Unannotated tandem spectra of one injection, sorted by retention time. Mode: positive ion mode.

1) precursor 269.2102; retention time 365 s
m/z (Th)	Intensity
136.012	0.632
137.136	0.913
153.113	0.877
215.917	0.632
246.927	0.562
251.147	1.000
251.226	0.333

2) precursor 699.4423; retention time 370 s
m/z (Th)	Intensity
133.106	0.218
140.068	0.170
221.136	0.197
297.240	0.176
322.980	0.139
332.227	0.161
353.265	0.173
369.235	0.161
371.147	0.136
391.208	0.139
411.187	0.167
413.274	0.136
434.846	0.136
480.386	0.158
493.312	0.124
507.807	0.161
509.317	0.124
552.839	0.130
584.307	0.146
601.051	0.124
605.411	0.164
661.444	0.158
664.382	0.146
679.408	0.127
695.414	0.124
696.888	0.136
697.329	0.167
699.444	1.000

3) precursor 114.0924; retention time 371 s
m/z (Th)	Intensity
82.538	0.123
114.091	1.000

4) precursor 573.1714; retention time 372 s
m/z (Th)	Intensity
126.100	0.047
150.068	0.058
151.107	0.064
152.101	0.055
177.132	0.048
181.121	0.057
183.116	0.067
194.093	0.188
204.140	0.053
233.078	0.075
242.289	0.069
336.855	0.047
337.103	0.048
399.181	0.053
431.230	0.047
451.127	0.051
502.325	0.052
506.374	0.082
513.841	0.063
514.815	0.057
519.806	0.063
522.388	0.047
537.347	0.049
539.991	0.055
541.373	0.063
557.298	0.057
563.727	0.047
573.172	1.000

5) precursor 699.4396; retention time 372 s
m/z (Th)	Intensity
139.047	0.283
205.096	0.332
215.216	0.315
216.923	0.310
227.202	0.272
255.234	0.272
281.193	0.217
309.259	0.337
323.151	0.255
328.191	0.321
345.924	0.418
354.203	0.217
371.155	0.234
401.275	0.217
402.159	0.212
435.389	0.223
507.283	0.261
513.332	0.245
538.329	0.250
561.812	0.207
594.441	0.255
643.399	0.359
647.221	0.380
665.356	0.299
680.466	0.288
689.957	0.217
697.420	0.212
699.443	1.000

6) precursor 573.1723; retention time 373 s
m/z (Th)	Intensity
127.111	0.051
144.156	0.054
149.058	0.047
150.066	0.056
171.102	0.048
193.092	0.052
204.152	0.061
226.136	0.062
229.162	0.055
233.076	0.059
243.159	0.061
245.144	0.052
275.123	0.054
275.218	0.057
337.118	0.063
343.141	0.049
369.258	0.049
428.279	0.048
441.341	0.049
445.212	0.048
475.219	0.054
491.252	0.051
521.294	0.047
522.870	0.069
525.378	0.048
535.303	0.056
571.293	0.050
573.171	1.000

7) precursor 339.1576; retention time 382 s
m/z (Th)	Intensity
107.847	0.019
123.049	0.249
128.983	0.153
142.941	0.230
172.995	0.134
186.834	0.109
267.003	0.125
270.899	0.109
303.234	0.128
310.141	0.070
337.113	0.160
337.256	0.153
337.304	0.182
339.156	1.000

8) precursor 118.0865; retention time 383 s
m/z (Th)	Intensity
102.054	0.286
118.086	1.000

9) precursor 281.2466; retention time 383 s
m/z (Th)	Intensity
83.084	0.462
105.069	0.435
107.085	0.283
111.119	0.421
121.099	0.317
125.126	0.345
165.163	0.421
175.148	0.338
179.181	0.317
220.929	0.310
221.227	0.248
241.216	0.441
242.276	0.331
245.215	0.607
246.231	0.310
263.233	1.000
264.246	0.545
279.227	0.297

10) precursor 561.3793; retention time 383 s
m/z (Th)	Intensity
85.099	0.738
89.061	0.503
101.063	0.552
102.068	0.441
121.101	0.497
133.088	1.000
161.093	0.407
173.134	0.448
177.111	0.752
219.136	0.441
232.139	0.441
314.868	0.455
336.881	0.448
404.755	0.407
441.266	0.414
445.313	0.497
446.963	0.435
451.225	0.435
453.273	0.572
465.373	0.503
481.092	0.421
485.322	0.490
486.378	0.414
555.710	0.579
556.243	0.435
556.707	0.441
556.956	0.421
561.379	0.455

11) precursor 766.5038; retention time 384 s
m/z (Th)	Intensity
91.062	0.258
134.822	0.247
149.096	0.361
168.104	0.598
177.116	0.361
183.141	0.278
184.073	0.309
197.112	0.330
199.124	0.438
201.124	0.283
244.105	0.268
247.212	0.325
282.208	0.294
288.102	0.283
291.228	0.268
303.144	0.314
318.256	0.253
324.983	0.273
330.240	0.304
397.235	0.268
477.301	0.294
480.303	0.268
494.797	0.294
504.318	0.283
544.351	0.376
557.162	0.258
694.916	0.289
766.503	1.000

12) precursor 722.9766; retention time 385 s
m/z (Th)	Intensity
89.062	0.482
113.066	0.475
133.082	0.634
139.112	0.347
147.080	0.378
163.113	0.451
177.119	0.317
221.142	0.536
222.139	0.366
245.029	0.360
250.999	0.335
265.171	0.445
268.151	0.366
291.227	0.531
292.237	0.342
315.178	0.329
371.159	0.347
397.738	0.311
495.243	0.329
539.335	0.329
590.106	0.311
664.387	0.317
667.404	0.347
713.969	1.000
714.462	0.652
717.473	0.317
719.322	0.323
721.375	0.561

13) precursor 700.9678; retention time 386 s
m/z (Th)	Intensity
90.067	0.244
102.070	0.271
123.113	0.218
133.085	0.989
134.089	0.241
165.089	0.226
168.107	0.214
177.115	0.222
199.124	0.244
219.118	0.327
221.127	0.233
247.227	0.301
265.168	0.229
281.220	0.222
291.232	0.380
373.194	0.229
495.992	0.248
507.265	0.218
612.358	0.218
628.893	0.346
633.218	0.226
644.983	0.263
691.967	0.319
692.445	0.338
694.424	0.222
697.417	0.319
699.455	0.286
700.969	1.000

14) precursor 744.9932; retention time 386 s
m/z (Th)	Intensity
123.970	0.446
133.088	0.426
140.064	0.406
150.061	0.372
166.092	0.392
167.095	0.622
177.111	0.500
205.124	0.338
223.133	0.365
247.196	0.351
265.151	0.392
276.146	0.358
287.310	0.338
317.253	0.541
337.176	0.358
338.174	0.385
361.276	0.392
395.280	0.385
400.817	0.439
421.714	0.351
428.181	0.344
456.296	0.351
469.348	0.521
604.385	0.385
664.726	0.487
691.415	0.351
692.467	0.344
744.990	1.000

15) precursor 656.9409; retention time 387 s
m/z (Th)	Intensity
87.046	0.370
121.068	0.376
121.101	0.395
122.065	0.346
125.100	0.358
133.086	0.642
149.093	0.704
151.178	0.450
157.081	0.333
177.112	0.710
212.133	0.364
221.142	0.358
231.123	0.364
247.203	0.395
289.227	0.420
291.235	0.438
312.941	0.364
343.237	0.340
352.753	0.438
355.724	0.358
455.371	0.352
562.403	0.395
569.325	0.340
583.308	0.376
638.904	0.352
647.894	0.346
648.922	0.414
656.946	1.000

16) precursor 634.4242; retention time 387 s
m/z (Th)	Intensity
89.059	0.282
105.070	0.258
106.102	0.253
121.068	0.282
124.077	0.314
133.087	0.554
156.106	0.333
166.094	0.301
177.123	0.296
209.156	0.253
215.143	0.301
239.158	0.253
249.160	0.249
256.159	0.324
289.684	0.305
301.088	0.277
338.228	0.268
355.184	0.258
378.321	0.263
418.790	0.296
556.440	0.502
557.455	0.451
625.906	0.756
626.420	0.451
626.926	0.249
627.409	0.249
629.377	0.301
634.423	1.000

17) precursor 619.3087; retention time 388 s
m/z (Th)	Intensity
87.043	0.185
100.051	0.222
124.077	0.172
133.088	0.259
164.921	0.158
175.096	0.172
188.100	0.219
193.117	0.178
197.118	0.158
225.166	0.172
240.093	0.158
247.196	0.162
263.151	0.215
292.234	0.178
294.904	0.215
309.189	0.199
338.108	0.168
389.935	0.202
471.267	0.178
499.360	0.249
515.361	0.226
524.786	0.165
554.319	0.215
578.966	0.175
616.388	0.165
617.223	0.165
617.366	0.239
619.306	1.000

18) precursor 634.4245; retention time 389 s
m/z (Th)	Intensity
89.063	0.298
107.082	0.284
125.093	0.322
133.084	0.308
145.100	0.404
184.081	0.303
208.133	0.336
221.141	0.327
223.156	0.375
246.752	0.327
263.103	0.269
275.129	0.303
291.230	0.380
296.209	0.312
341.218	0.279
347.200	0.303
399.218	0.289
409.250	0.269
419.235	0.264
513.376	0.380
528.997	0.346
542.386	0.303
551.349	0.298
556.435	1.000
557.432	0.332
562.920	0.351
603.446	0.293
634.429	0.274

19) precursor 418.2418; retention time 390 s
m/z (Th)	Intensity
141.018	0.519
169.013	0.715
180.073	0.361
187.023	0.835
197.009	0.253
215.097	0.279
219.106	0.386
244.083	0.260
257.088	0.253
263.112	0.285
270.882	0.354
271.083	1.000
285.204	0.272
287.219	0.253
296.213	0.437
298.280	0.411
307.263	0.272
318.194	0.392
327.156	0.291
328.148	0.260
329.193	0.316
338.254	0.424
351.186	0.240
352.898	0.240
383.293	0.247
385.258	0.329
401.223	0.709
416.237	0.291

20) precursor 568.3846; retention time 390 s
m/z (Th)	Intensity
89.057	0.410
95.051	0.492
119.066	0.492
121.064	0.911
133.086	0.433
140.073	0.649
155.099	0.552
165.089	0.388
193.122	0.470
221.139	0.410
225.144	0.403
227.201	1.000
228.203	0.396
233.128	0.492
247.202	0.396
292.920	0.478
314.201	0.478
347.975	0.433
355.217	0.500
371.228	0.410
409.234	0.425
465.797	0.478
487.367	0.507
535.358	0.396
536.338	0.507
554.331	0.403
559.867	0.880
560.390	0.388

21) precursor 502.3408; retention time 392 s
m/z (Th)	Intensity
86.105	0.411
105.072	0.434
107.089	0.512
121.066	1.000
133.095	0.372
139.073	0.597
141.129	0.318
151.122	0.465
179.104	0.488
189.107	0.333
219.171	0.333
236.203	0.520
243.208	0.488
255.148	0.318
259.081	0.380
269.246	0.318
293.193	0.473
295.693	0.357
308.103	0.364
323.262	0.450
398.337	0.380
404.487	0.574
432.251	0.341
442.164	0.341
448.200	0.310
494.836	0.434
499.926	0.372
500.415	0.411

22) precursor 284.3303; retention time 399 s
m/z (Th)	Intensity
85.099	0.129
99.044	0.139
101.066	0.124
149.130	0.124
163.146	0.134
175.132	0.081
182.157	0.137
208.196	0.134
214.101	0.030
231.204	0.106
251.238	0.111
263.142	0.134
265.245	0.157
265.763	0.068
268.115	0.132
284.332	1.000

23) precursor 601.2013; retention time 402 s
m/z (Th)	Intensity
86.073	0.207
124.083	0.184
129.053	0.264
163.113	0.249
164.069	0.230
199.116	0.176
208.128	0.192
219.154	0.238
235.074	0.176
243.075	0.203
265.252	0.172
266.159	0.249
274.177	0.172
288.018	0.180
291.232	0.283
297.261	0.192
315.220	0.169
350.911	0.226
403.224	0.211
411.175	0.195
465.737	0.195
497.139	0.184
581.432	0.257
583.453	0.207
585.311	0.188
592.296	0.215
598.802	0.234
601.199	1.000

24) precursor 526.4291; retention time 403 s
m/z (Th)	Intensity
81.060	0.637
87.046	0.425
115.074	0.416
121.103	0.425
133.085	0.425
135.120	0.566
143.108	0.460
147.126	0.531
149.096	0.558
158.102	0.407
171.094	0.442
183.213	0.655
184.075	0.584
227.130	1.000
227.165	0.575
245.144	0.469
246.147	0.487
251.128	0.487
331.220	0.496
349.189	0.575
397.243	0.416
399.163	0.478
444.345	0.425
484.350	0.434
487.163	0.487
509.401	0.938
511.365	0.407
526.427	0.903

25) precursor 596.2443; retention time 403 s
m/z (Th)	Intensity
82.939	0.148
105.032	0.148
105.048	0.166
113.097	0.172
118.083	0.163
121.101	0.148
125.966	0.151
140.082	0.163
149.063	0.417
150.069	0.169
163.074	1.000
193.090	0.183
203.162	0.243
221.114	0.163
222.130	0.166
237.148	0.195
278.171	0.183
317.157	0.151
322.240	0.175
326.242	0.210
342.148	0.163
367.285	0.189
399.129	0.154
421.265	0.186
546.184	0.186
575.403	0.172
594.330	0.151
594.402	0.192

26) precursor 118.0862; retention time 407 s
m/z (Th)	Intensity
95.532	0.576
118.086	1.000

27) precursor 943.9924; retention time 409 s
m/z (Th)	Intensity
107.048	0.435
120.992	0.351
143.070	0.382
182.128	0.412
189.113	0.336
253.155	0.382
321.235	0.321
323.041	0.336
359.314	0.328
375.211	0.443
379.246	0.305
408.973	0.443
409.195	0.305
417.224	0.313
428.231	0.336
438.769	0.298
473.120	0.489
554.351	0.336
563.383	0.366
621.319	0.298
649.424	0.305
688.387	0.305
697.183	0.298
754.211	0.366
781.894	0.634
857.277	0.305
897.415	0.374
943.997	1.000

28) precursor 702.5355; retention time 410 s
m/z (Th)	Intensity
89.061	0.158
94.077	0.228
111.115	0.147
129.082	0.205
132.989	0.233
133.086	0.274
140.066	0.150
175.146	0.150
177.122	0.179
184.076	0.182
213.165	0.190
229.145	0.176
268.268	0.173
310.197	0.176
333.224	0.153
387.290	0.170
429.214	0.187
432.235	0.176
486.374	0.179
563.336	0.153
633.315	0.202
642.517	0.158
654.342	0.167
685.506	0.251
686.557	0.179
692.786	0.176
699.463	0.150
702.535	1.000

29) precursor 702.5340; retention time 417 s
m/z (Th)	Intensity
117.088	0.281
131.075	0.241
133.085	0.621
168.039	0.276
183.216	0.522
185.085	0.236
253.176	0.222
271.265	0.266
283.063	0.281
325.273	0.369
325.984	0.301
359.238	0.330
360.256	0.271
371.178	0.251
413.257	0.296
415.228	0.227
415.289	0.227
468.814	0.281
469.318	0.301
509.322	0.365
569.391	0.241
586.346	0.251
599.497	0.241
647.459	0.266
669.475	0.310
685.510	0.261
700.429	0.271
702.539	1.000

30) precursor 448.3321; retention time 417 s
m/z (Th)	Intensity
81.078	0.397
89.063	0.603
100.083	0.448
131.000	0.375
133.085	0.625
173.086	0.382
179.066	0.463
180.077	0.529
193.125	0.338
232.127	0.397
243.156	0.448
244.149	0.507
259.088	0.456
265.158	0.471
286.209	0.346
308.833	0.412
326.731	0.529
327.972	0.412
340.204	0.419
340.719	0.375
341.227	0.471
351.697	0.493
411.308	0.412
431.335	0.456
439.843	0.434
440.314	0.397
445.221	0.382
446.229	1.000

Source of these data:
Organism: Homo sapiens
Instrument: maXis
Sample: time: week 6.5; clinical group: healthy; treatment: common beauty products applied; method: C18 positive ESI, maXis Q-TOF; material: skin swab, Arm
Title: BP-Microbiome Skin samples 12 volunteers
